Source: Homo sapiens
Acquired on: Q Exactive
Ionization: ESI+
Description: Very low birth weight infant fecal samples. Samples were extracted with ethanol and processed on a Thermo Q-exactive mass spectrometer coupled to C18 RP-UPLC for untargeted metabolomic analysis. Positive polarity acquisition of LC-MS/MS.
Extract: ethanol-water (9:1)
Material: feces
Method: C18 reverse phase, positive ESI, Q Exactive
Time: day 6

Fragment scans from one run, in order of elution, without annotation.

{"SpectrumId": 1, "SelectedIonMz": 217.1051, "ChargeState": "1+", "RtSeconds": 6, "peakList": [[217.1051,1.000],[149.0122,0.123],[177.0070,0.112],[194.9438,0.069],[131.0014,0.059],[155.0701,0.053],[173.0807,0.043],[167.0228,0.030],[111.0441,0.026],[157.0261,0.018],[195.0180,0.011],[55.0548,0.009],[56.9654,0.008],[176.9730,0.007],[89.0599,0.006],[83.0495,0.006],[101.0598,0.005],[105.0334,0.005],[199.0971,0.005]]}

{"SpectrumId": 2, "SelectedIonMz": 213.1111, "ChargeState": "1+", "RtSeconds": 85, "peakList": [[169.0861,1.000],[195.1017,0.872],[213.1101,0.821],[151.0756,0.528],[107.0857,0.368],[177.0912,0.339],[149.0964,0.311],[153.0910,0.291],[135.0805,0.164],[131.0856,0.162],[123.0806,0.156],[196.1056,0.150],[121.1013,0.117],[150.0632,0.115],[109.0649,0.114],[170.0898,0.105],[89.0599,0.102],[170.1176,0.097],[133.1012,0.093],[105.0701,0.086],[93.0701,0.085],[152.0791,0.069]]}

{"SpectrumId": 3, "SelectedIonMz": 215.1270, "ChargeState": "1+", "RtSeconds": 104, "peakList": [[215.1256,1.000],[181.0860,0.335],[81.0701,0.333],[127.1118,0.318],[155.1067,0.309],[197.1172,0.207],[71.0495,0.200],[99.0441,0.179],[179.1068,0.165],[137.0961,0.160],[109.0648,0.131],[133.1012,0.109],[151.1119,0.107],[199.0965,0.103],[123.0806,0.098],[109.1013,0.094],[95.0856,0.092],[95.0492,0.092],[93.0699,0.086],[151.0755,0.083],[119.0856,0.074],[107.0856,0.063]]}

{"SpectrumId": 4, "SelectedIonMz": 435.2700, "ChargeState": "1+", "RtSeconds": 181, "peakList": [[99.0804,1.000],[81.0700,0.897],[95.0857,0.866],[299.1387,0.758],[291.1938,0.740],[382.3114,0.737],[125.0962,0.734],[293.1362,0.713],[89.0596,0.679],[109.1011,0.639],[107.0855,0.632],[99.0443,0.621],[83.0857,0.561],[227.1276,0.543],[133.1011,0.538],[235.0946,0.520],[417.2667,0.517],[93.0697,0.511],[97.1009,0.502],[67.0547,0.482],[319.1515,0.465],[193.1222,0.451]]}

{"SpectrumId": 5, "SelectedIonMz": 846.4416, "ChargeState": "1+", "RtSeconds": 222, "peakList": [[119.0856,1.000],[135.0805,0.299],[415.2119,0.124],[120.0889,0.077],[281.1379,0.047],[107.0856,0.045]]}

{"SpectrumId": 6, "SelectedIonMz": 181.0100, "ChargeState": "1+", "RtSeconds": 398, "peakList": [[116.9720,1.000],[139.9879,0.992],[140.9958,0.226],[138.1023,0.139],[140.0818,0.107],[139.0978,0.102],[164.0820,0.100],[98.9613,0.095],[59.0608,0.067],[125.9725,0.060],[139.0866,0.056],[141.0661,0.048],[121.0650,0.047],[140.0686,0.044],[121.0760,0.042]]}

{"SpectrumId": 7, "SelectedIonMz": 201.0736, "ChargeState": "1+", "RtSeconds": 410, "peakList": [[201.0733,1.000],[90.9767,0.718],[128.1432,0.074],[161.0693,0.061],[184.0453,0.044],[161.0947,0.036]]}

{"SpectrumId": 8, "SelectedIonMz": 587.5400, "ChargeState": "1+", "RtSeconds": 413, "peakList": [[233.1158,1.000],[90.9767,0.541],[59.0497,0.326],[226.9511,0.256],[283.2643,0.203],[80.9480,0.183],[582.9026,0.164],[64.9779,0.158],[407.7092,0.153],[237.1622,0.145],[121.9688,0.132],[67.8824,0.118]]}

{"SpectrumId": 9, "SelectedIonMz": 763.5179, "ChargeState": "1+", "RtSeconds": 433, "peakList": [[101.0711,1.000],[59.0609,0.348],[60.0449,0.104]]}

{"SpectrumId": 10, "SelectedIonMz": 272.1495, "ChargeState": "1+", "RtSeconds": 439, "peakList": [[272.1504,1.000],[230.1405,0.517],[231.1242,0.302],[232.0695,0.137],[162.9982,0.093],[135.0031,0.090],[231.1433,0.052],[149.0712,0.044],[148.0869,0.039],[90.9765,0.037],[124.0869,0.035],[184.8891,0.031]]}

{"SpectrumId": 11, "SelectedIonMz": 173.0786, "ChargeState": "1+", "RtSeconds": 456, "peakList": [[130.0612,1.000],[173.0786,0.517],[131.0653,0.061]]}

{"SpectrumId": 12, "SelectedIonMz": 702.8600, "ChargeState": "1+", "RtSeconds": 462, "peakList": [[226.9518,1.000],[158.9642,0.559],[90.9767,0.482],[362.9266,0.141],[184.0734,0.086],[294.9383,0.045]]}

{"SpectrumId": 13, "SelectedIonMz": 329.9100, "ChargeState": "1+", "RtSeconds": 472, "peakList": [[264.8727,1.000],[282.8831,0.447],[226.8945,0.441],[208.8831,0.377],[236.8780,0.258],[254.8884,0.223],[266.8734,0.147],[265.8744,0.113],[284.8837,0.098],[246.8620,0.067],[237.9082,0.064],[287.8885,0.058],[244.8889,0.053],[283.8843,0.051],[227.8952,0.042]]}

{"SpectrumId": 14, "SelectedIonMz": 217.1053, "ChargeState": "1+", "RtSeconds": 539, "peakList": [[217.1051,1.000],[149.0122,0.238],[177.0073,0.216],[131.0017,0.116],[155.0703,0.114],[194.9434,0.108],[173.0810,0.095],[111.0441,0.080],[167.0229,0.050],[157.0264,0.038],[195.0173,0.035],[176.9718,0.034],[129.0545,0.030],[199.0954,0.015],[183.1014,0.014],[101.0594,0.012],[193.9470,0.012],[181.0867,0.011],[89.0598,0.011]]}
